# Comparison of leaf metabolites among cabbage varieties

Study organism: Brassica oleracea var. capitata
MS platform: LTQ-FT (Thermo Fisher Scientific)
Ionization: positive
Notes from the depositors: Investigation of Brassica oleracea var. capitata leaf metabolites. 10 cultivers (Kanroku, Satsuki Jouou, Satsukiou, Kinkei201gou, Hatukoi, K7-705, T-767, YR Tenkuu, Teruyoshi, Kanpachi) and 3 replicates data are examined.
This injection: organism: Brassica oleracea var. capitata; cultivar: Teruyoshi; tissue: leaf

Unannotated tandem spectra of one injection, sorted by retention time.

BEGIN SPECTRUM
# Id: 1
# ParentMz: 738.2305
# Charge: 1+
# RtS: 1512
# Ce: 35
[369.0562,100]
[370.1547,94]
[207.1962,16]
[352.1737,12]
[351.0749,9]
[208.2480,9]
[651.3848,8]
[720.0590,5]
[292.1036,4]
[681.1906,3]
[291.0193,3]
[574.3306,2]
[510.5179,2]
END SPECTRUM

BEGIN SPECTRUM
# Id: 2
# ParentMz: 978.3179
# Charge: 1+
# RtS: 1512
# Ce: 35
[923.9435,100]
[784.6760,78]
[560.2867,65]
[669.2300,51]
[736.6187,42]
[960.5430,41]
[933.3765,40]
[368.9636,38]
[931.3776,35]
[635.4604,35]
[730.7674,35]
[756.2919,23]
[627.0569,22]
[733.3161,20]
END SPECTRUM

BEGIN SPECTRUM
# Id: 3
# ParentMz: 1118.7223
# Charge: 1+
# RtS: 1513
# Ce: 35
[946.6746,100]
[600.1432,57]
[612.3091,36]
[1100.5598,29]
[1086.4816,16]
END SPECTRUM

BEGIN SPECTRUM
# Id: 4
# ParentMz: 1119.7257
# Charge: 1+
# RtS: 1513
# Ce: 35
[810.7157,100]
[1073.6011,33]
[1101.5538,25]
[1065.3103,19]
[873.5513,15]
END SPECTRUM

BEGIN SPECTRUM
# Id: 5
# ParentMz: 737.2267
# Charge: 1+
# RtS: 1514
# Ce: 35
[369.0415,100]
[207.1784,13]
[351.0322,12]
END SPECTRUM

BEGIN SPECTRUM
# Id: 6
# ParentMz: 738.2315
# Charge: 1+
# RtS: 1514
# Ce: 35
[370.0066,100]
[369.0566,90]
[207.1636,10]
[350.9020,7]
[724.4667,5]
[208.1798,4]
[563.2374,3]
[657.1629,3]
[219.1060,2]
END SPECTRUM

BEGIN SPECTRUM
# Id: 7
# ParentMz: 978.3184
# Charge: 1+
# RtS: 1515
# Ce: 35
[857.1896,100]
[930.3067,86]
[951.0320,68]
[415.7686,59]
[736.7869,56]
[960.7998,43]
[657.2153,33]
[782.1594,21]
[905.2269,21]
[797.5577,20]
[576.4079,19]
[671.5351,12]
[451.2811,12]
[816.1150,6]
END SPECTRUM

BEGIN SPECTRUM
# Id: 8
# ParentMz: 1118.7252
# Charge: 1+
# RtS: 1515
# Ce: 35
[945.5725,100]
[987.7842,73]
[710.2086,21]
[736.4459,15]
END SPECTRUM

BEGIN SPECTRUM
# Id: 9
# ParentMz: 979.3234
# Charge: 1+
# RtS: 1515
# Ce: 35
[946.8801,100]
[817.3962,60]
[737.9127,59]
[960.6497,54]
[769.4659,52]
[816.1064,46]
[900.2986,35]
[930.4868,34]
[872.0720,31]
[942.8344,29]
[940.8659,27]
[683.2095,27]
[432.0718,26]
[629.1431,21]
END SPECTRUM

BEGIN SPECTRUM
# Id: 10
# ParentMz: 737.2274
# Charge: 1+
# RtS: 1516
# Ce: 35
[369.1359,100]
[351.1281,14]
[207.0974,12]
END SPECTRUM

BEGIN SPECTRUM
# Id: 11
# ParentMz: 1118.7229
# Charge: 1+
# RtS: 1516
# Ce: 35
[999.1279,100]
[962.9050,66]
[735.0083,64]
[673.0854,57]
[1056.5496,41]
[620.5905,35]
[1061.8345,33]
[855.2382,25]
[1100.5398,18]
[763.7037,15]
[1038.5713,12]
END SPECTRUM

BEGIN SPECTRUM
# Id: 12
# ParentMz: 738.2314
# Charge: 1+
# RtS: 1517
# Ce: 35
[370.0438,100]
[369.0747,89]
[352.1504,17]
[207.1381,16]
[351.1021,9]
[208.2291,5]
[720.2695,3]
[290.9512,2]
END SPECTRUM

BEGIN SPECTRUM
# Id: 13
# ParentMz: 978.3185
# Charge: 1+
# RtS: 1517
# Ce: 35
[949.2961,100]
[849.2780,61]
[636.0682,49]
[736.8799,45]
[876.6467,44]
[291.1968,35]
[556.3294,32]
[369.1214,32]
[601.9260,24]
[351.4017,23]
[653.2193,17]
[340.3815,14]
[367.2538,11]
END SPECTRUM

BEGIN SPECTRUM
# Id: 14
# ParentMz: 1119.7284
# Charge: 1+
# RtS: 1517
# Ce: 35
[1102.7792,100]
[1093.6550,21]
[877.4912,12]
[1091.5381,9]
[1084.6646,4]
END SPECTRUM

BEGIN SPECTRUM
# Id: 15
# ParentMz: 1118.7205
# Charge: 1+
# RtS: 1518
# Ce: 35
[1105.4661,100]
[991.0527,31]
[913.0917,26]
[1083.7192,21]
[956.0115,12]
[666.2193,9]
END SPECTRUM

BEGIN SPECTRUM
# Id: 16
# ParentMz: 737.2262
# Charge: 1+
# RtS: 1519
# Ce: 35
[369.0375,100]
[207.0999,13]
[351.0405,12]
END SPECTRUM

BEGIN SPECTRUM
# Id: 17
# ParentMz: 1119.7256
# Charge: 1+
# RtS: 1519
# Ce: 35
[812.3839,100]
[1030.5547,85]
[1087.2875,62]
[1020.8373,45]
[794.5403,41]
[657.2776,21]
END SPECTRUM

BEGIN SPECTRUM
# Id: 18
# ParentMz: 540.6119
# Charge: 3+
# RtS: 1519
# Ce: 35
[524.8186,100]
[379.0555,74]
[468.8871,68]
[508.9448,67]
[308.1738,66]
[373.2428,63]
[681.5148,59]
[626.4827,49]
[400.9523,45]
[878.2603,38]
[483.8741,34]
[327.0837,32]
[808.2547,27]
[301.3462,27]
END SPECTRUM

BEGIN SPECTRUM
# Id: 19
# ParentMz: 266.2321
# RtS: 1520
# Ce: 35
[237.9675,100]
[202.0906,63]
[250.8015,18]
[249.2075,15]
[166.0553,12]
[248.1305,10]
[222.9502,6]
[167.0683,6]
[225.0869,5]
[174.0644,5]
[238.9588,4]
[203.8486,2]
[230.0381,2]
END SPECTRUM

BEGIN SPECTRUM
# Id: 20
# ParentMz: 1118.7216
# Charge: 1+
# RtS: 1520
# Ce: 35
[492.0380,100]
[1071.8765,58]
[938.4904,46]
[1060.4797,46]
[870.2091,44]
[1058.2478,37]
[1100.5344,36]
[794.1488,35]
[1023.5667,21]
[935.6993,19]
END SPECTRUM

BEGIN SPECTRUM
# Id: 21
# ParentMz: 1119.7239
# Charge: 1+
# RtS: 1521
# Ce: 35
[1103.2468,100]
[910.2262,75]
[1101.2889,74]
[1088.1254,70]
[716.8005,62]
[1083.5154,59]
[1097.5035,34]
[987.7205,30]
[720.4263,28]
[1075.8860,18]
[1023.5179,8]
[1008.2026,6]
END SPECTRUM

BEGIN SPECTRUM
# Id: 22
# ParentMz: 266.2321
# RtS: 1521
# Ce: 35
[237.9872,100]
[202.0152,49]
[251.0130,16]
[166.0426,13]
[238.9890,8]
[174.1029,7]
[250.0668,7]
[249.2741,6]
[138.1577,3]
[223.0094,3]
[195.1936,2]
[222.1650,2]
END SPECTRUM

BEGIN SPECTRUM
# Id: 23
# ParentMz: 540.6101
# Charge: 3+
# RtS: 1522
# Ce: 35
[182.1642,100]
[498.0534,68]
[642.4271,64]
[495.4340,57]
[421.3770,55]
[468.8512,52]
[522.2343,52]
[732.2654,51]
[449.0535,35]
[267.1804,35]
[476.3167,34]
[219.9902,33]
[811.8233,26]
[697.7374,26]
END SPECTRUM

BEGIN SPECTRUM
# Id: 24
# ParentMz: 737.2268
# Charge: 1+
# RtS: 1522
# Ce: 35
[369.0729,100]
[207.1251,13]
[351.0064,13]
[719.1602,6]
[723.5771,5]
[666.4764,4]
[291.0788,4]
[701.1934,3]
[610.3777,3]
[695.6511,3]
[595.6580,2]
[680.0784,2]
END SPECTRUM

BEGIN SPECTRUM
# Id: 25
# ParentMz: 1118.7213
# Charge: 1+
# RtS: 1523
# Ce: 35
[1008.0636,100]
[925.2290,45]
[1060.1121,27]
[1075.7871,23]
[1082.1428,18]
END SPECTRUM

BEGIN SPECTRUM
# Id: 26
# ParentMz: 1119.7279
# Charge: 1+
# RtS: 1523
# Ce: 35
[751.3251,100]
[752.3270,79]
[895.3577,69]
[1083.6123,67]
[936.4833,46]
[1005.4017,26]
[1001.5347,25]
END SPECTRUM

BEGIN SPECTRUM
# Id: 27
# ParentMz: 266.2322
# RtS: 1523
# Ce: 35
[237.9962,100]
[202.0252,75]
[249.1463,18]
[165.9905,17]
[248.3068,17]
[251.0840,15]
[174.0359,11]
[249.9388,7]
[167.1685,5]
[225.1485,4]
[219.0916,4]
[239.0729,3]
[242.8711,3]
[138.1679,3]
END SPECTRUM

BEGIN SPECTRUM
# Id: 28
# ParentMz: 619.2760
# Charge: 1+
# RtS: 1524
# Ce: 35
[575.2722,100]
[601.1943,91]
[452.2046,40]
[460.1912,5]
[496.0809,3]
END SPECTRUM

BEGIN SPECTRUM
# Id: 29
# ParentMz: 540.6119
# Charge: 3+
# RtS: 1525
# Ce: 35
[736.4095,100]
[491.2375,50]
[509.7150,31]
[679.8280,22]
[522.6479,16]
[914.7219,11]
[453.9799,7]
[555.2661,7]
[472.1592,6]
[442.3699,5]
[727.5461,5]
[1222.0536,4]
[737.1027,4]
[754.6049,4]
END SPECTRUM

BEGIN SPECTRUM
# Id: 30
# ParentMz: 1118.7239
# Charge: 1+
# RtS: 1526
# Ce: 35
[956.1733,100]
[1052.9709,84]
[1082.0593,50]
END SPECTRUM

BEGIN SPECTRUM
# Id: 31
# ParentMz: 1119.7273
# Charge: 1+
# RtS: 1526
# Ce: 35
[911.5852,100]
[1100.9319,83]
[903.4868,49]
[346.1785,44]
[939.5430,43]
[974.9714,41]
[990.5527,34]
[965.1128,15]
[521.2653,15]
[957.0254,10]
[968.9279,10]
END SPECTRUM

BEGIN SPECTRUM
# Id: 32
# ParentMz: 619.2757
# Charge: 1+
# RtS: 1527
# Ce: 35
[575.1734,100]
[601.2181,85]
[452.2362,35]
[496.0487,4]
[460.3292,3]
[287.1528,2]
END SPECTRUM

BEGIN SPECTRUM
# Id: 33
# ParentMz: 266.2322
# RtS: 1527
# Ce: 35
[237.9728,100]
[201.9570,62]
[249.0777,15]
[251.0388,13]
[250.1609,10]
[248.1161,9]
[167.0003,8]
[166.1203,7]
[173.9122,6]
[223.0175,3]
[221.1143,3]
[203.0310,3]
END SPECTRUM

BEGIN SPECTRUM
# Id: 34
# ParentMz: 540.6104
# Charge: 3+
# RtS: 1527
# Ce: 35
[522.1993,100]
[486.6961,45]
[506.2446,45]
[378.2893,37]
[736.2696,34]
[408.3789,33]
[207.0984,32]
[511.4124,30]
[327.1056,30]
[426.2123,22]
[189.3387,19]
[471.3701,16]
[406.9234,16]
[627.6318,15]
END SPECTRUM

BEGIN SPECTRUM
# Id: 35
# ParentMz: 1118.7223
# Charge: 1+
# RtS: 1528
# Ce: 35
[1060.0950,100]
[1100.5972,98]
[1082.6449,91]
[1066.2682,53]
[519.8999,13]
END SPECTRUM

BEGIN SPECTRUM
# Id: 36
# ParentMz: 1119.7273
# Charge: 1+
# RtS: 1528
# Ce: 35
[840.7883,100]
[1005.4447,48]
[1029.3860,38]
END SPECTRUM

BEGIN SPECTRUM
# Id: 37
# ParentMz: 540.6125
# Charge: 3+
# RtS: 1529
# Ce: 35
[736.6027,100]
[522.3917,77]
[515.7812,45]
[372.0106,37]
[355.2820,36]
[584.9780,35]
[497.7711,32]
[358.3207,29]
[290.5941,24]
[510.6119,22]
[349.4773,19]
[704.1327,17]
[494.7975,17]
[478.7776,16]
END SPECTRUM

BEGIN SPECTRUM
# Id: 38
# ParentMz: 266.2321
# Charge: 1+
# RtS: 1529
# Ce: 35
[238.0288,100]
[202.0318,65]
[250.9342,19]
[249.1783,16]
[165.9833,12]
[173.9510,10]
[239.0948,7]
[167.0840,6]
[250.0164,6]
[194.9745,5]
[223.0132,4]
[222.1540,3]
[246.9457,3]
[221.0910,2]
END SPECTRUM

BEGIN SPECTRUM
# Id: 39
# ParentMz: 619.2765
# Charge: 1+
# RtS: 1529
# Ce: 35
[575.2353,100]
[601.1705,96]
[452.1672,40]
[287.0929,3]
[460.2684,3]
[495.8956,3]
END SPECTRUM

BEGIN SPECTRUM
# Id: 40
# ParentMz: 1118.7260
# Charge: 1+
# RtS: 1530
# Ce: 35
[1008.2297,100]
[587.4147,73]
[722.4880,37]
[836.6010,21]
[948.3004,13]
END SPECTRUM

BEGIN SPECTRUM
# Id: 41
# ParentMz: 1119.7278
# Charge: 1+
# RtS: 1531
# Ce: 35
[859.7426,100]
[1101.4655,68]
[751.0673,23]
[863.4023,14]
[564.1425,7]
END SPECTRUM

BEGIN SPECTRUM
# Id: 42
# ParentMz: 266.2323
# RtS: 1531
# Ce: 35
[238.0037,100]
[202.1149,57]
[166.0235,15]
[249.1888,10]
[250.9996,9]
[174.0325,6]
[250.0257,5]
[195.1055,4]
[175.0357,3]
[248.1644,3]
[222.0741,3]
[167.1608,2]
[138.1089,2]
[239.1455,2]
END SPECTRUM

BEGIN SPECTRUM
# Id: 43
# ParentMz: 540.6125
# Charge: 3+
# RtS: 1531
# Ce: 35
[736.2119,100]
[529.2345,99]
[372.1750,77]
[522.4830,74]
[451.3410,59]
[368.2347,52]
[1147.7153,51]
[318.3454,49]
[466.9980,48]
[427.0868,42]
[425.7595,38]
[514.7341,36]
[310.0980,33]
[367.1595,28]
END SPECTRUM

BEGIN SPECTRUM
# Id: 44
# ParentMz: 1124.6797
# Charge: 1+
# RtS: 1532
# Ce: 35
[1066.6183,100]
[1065.6644,67]
[1106.7013,22]
[1105.7793,15]
[995.7278,6]
[994.6111,4]
[1096.6653,4]
[1038.6907,3]
[1095.6824,3]
[1037.7062,2]
END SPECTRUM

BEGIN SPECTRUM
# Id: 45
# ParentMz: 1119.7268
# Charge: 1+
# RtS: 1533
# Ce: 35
[1100.8760,100]
[1061.9111,98]
[811.0253,75]
[627.5334,68]
[752.3795,59]
[682.2987,51]
[1002.3140,32]
[994.5798,23]
END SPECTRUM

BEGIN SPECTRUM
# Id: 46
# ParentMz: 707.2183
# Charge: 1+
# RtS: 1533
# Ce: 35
[369.1626,100]
[339.1182,60]
[207.1568,32]
[351.0961,15]
[321.1639,7]
[544.7206,2]
[291.1255,2]
[543.9645,2]
[671.2509,2]
END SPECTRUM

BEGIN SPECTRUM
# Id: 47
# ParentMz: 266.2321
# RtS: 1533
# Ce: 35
[238.0811,100]
[202.0405,51]
[249.1876,26]
[166.1701,12]
[251.0931,12]
[174.1618,8]
[167.0588,6]
[250.0804,6]
[222.9097,4]
[202.9297,4]
[239.2696,3]
[221.1948,3]
[138.1575,3]
[224.1443,3]
END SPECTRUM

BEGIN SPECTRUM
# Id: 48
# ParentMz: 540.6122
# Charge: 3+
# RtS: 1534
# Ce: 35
[736.4583,100]
[522.5093,96]
[243.1876,56]
[372.0321,45]
[462.0505,32]
[531.3914,32]
[395.9272,29]
[494.3060,25]
[332.0491,24]
[626.4737,24]
[412.2083,21]
[507.4203,21]
[504.2902,19]
[271.0933,18]
END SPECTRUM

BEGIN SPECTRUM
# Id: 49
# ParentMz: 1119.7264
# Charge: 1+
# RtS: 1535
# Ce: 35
[751.3792,100]
[752.5122,82]
[672.6682,57]
[791.1083,53]
[1071.3428,43]
[961.5089,37]
[749.3728,36]
[764.3786,23]
[1076.1210,19]
[372.9762,15]
[963.3538,8]
[1092.0613,8]
[896.4479,6]
END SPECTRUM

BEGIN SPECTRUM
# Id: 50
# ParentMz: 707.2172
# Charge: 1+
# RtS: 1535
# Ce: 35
[369.0863,100]
[339.1743,57]
[207.1396,22]
[351.1047,11]
[320.9991,4]
[291.1802,3]
[689.2332,3]
END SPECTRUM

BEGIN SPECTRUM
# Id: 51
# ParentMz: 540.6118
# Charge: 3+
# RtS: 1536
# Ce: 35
[512.8853,100]
[568.6974,96]
[680.0782,96]
[736.2940,76]
[431.6307,74]
[475.6298,55]
[349.2683,48]
[896.5640,46]
[522.1747,43]
[496.2347,41]
[532.5716,40]
[227.0540,39]
[758.2863,35]
[361.3343,32]
END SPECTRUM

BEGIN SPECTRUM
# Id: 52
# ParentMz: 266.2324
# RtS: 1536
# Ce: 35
[238.0332,100]
[202.0209,56]
[249.1238,17]
[166.0649,16]
[250.2341,10]
[173.9413,7]
[251.1931,6]
[248.0336,6]
[166.9926,4]
[225.1062,3]
[195.1033,2]
[203.0796,2]
END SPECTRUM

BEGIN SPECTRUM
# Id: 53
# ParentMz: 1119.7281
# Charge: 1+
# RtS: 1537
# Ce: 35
[751.1774,100]
[811.6096,45]
[752.2944,22]
[781.8226,21]
[1078.6273,14]
[667.8246,13]
[623.3691,11]
[1099.0986,10]
[437.9512,7]
END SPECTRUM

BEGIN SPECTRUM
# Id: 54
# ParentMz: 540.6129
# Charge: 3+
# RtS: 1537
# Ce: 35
[582.7581,100]
[485.1998,81]
[359.4535,78]
[705.0106,76]
[497.2839,74]
[483.2142,72]
[372.2344,66]
[523.0582,56]
[523.6902,53]
[522.0871,49]
[444.9555,38]
[177.0993,31]
[420.4665,31]
[481.0585,20]
END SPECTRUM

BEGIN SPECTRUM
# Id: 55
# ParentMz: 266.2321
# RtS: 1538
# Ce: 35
[237.9309,100]
[249.0199,70]
[202.0252,62]
[165.9923,16]
[251.0617,13]
[174.0048,7]
[222.8567,7]
[138.1445,6]
[167.0835,5]
[250.0195,5]
[175.1057,4]
[203.0353,3]
END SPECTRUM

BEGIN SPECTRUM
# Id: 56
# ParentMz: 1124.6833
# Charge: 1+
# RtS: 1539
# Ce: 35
[1066.6140,100]
[1065.6744,67]
[1106.6516,23]
[1105.7134,16]
[995.6185,6]
[994.6456,5]
[1038.6062,4]
[1037.6207,3]
[1096.6442,3]
[1095.7317,3]
END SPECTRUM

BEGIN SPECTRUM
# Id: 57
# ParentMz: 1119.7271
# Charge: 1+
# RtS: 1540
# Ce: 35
[1008.7552,100]
[1061.2336,50]
[1091.5331,44]
[525.0325,40]
[893.3096,39]
[751.0049,31]
[752.5140,22]
[985.8344,14]
[391.0414,8]
END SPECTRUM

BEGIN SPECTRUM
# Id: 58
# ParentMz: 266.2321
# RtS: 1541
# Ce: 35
[237.9649,100]
[202.0437,46]
[166.1142,18]
[251.1834,15]
[248.2079,7]
[167.0566,7]
[250.2249,6]
[174.0595,5]
[249.1233,4]
[202.9344,3]
[220.9491,3]
[224.2562,3]
[223.0419,2]
END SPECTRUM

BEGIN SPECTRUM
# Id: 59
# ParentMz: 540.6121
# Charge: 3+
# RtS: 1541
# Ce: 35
[523.2181,100]
[482.8814,69]
[736.4396,53]
[491.4732,51]
[309.4043,45]
[724.7037,38]
[497.4013,36]
[437.3915,31]
[521.7492,30]
[464.4789,27]
[276.2928,25]
[510.9098,23]
[520.9955,22]
[323.3143,22]
END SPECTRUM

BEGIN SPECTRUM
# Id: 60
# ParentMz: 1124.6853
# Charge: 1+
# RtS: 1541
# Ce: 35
[1066.6410,100]
[1065.6562,40]
[1106.6721,26]
[1105.7268,12]
[995.6259,8]
[1038.7622,4]
[994.5490,3]
[1096.7253,3]
[864.5125,3]
[1037.9084,2]
END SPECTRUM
